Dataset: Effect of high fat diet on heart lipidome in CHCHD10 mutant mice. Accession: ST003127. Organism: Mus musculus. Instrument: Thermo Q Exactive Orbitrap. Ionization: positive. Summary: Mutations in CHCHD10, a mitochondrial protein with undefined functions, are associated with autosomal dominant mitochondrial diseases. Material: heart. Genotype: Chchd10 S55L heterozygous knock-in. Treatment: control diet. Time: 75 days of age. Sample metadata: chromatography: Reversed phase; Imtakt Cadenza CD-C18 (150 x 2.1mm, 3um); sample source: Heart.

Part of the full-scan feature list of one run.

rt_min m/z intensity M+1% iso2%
24.88 794.5646 2.9e5 - -
24.88 808.5834 2.7e5 - -
24.90 883.7711 4.9e6 53 16
24.90 962.9083 2.4e6 70 27
24.90 579.5345 1.1e6 42 -
24.90 921.8663 6.7e5 - -
24.90 994.7624 4.5e5 - -
24.92 963.8554 1.4e6 - -
24.92 918.7958 5.3e5 - -
24.92 968.7501 3.8e5 67 -
24.92 1020.9322 2.3e5 - -
24.94 857.7561 1.4e6 57 19
24.94 895.8067 4.5e5 63 -
24.94 923.8813 3.8e5 - -
24.94 1058.9980 3.8e5 - -
24.96 565.5539 2.9e5 - -
24.96 873.7291 2.8e5 - -
24.98 936.8911 7.2e5 55 -
24.98 704.6330 6.7e5 48 -
24.98 1060.0016 4.3e5 38 -
24.98 987.8326 2.8e5 - -
24.98 996.9328 2.5e5 67 -
25.00 982.8770 3.5e6 67 -
25.00 1008.8919 1.6e6 64 -
25.00 383.3667 6.4e5 34 -
25.00 1015.8874 2.5e5 - -
25.02 944.8614 2.7e6 68 -
25.02 970.8764 8.5e5 64 -
25.02 943.8064 5.6e5 72 -
25.02 848.8060 3.1e5 - -
25.02 822.7908 3.0e5 40 -
25.02 687.5460 2.9e5 - -
25.02 1017.9411 2.5e5 - -
25.04 918.8467 3.7e6 64 -
25.04 671.5731 2.0e6 49 -
25.04 917.7915 7.5e5 - -
25.04 1034.9072 4.8e5 68 -
25.04 949.8099 2.8e5 - -
25.06 892.8313 2.3e6 67 -
25.06 675.6072 2.6e5 56 -
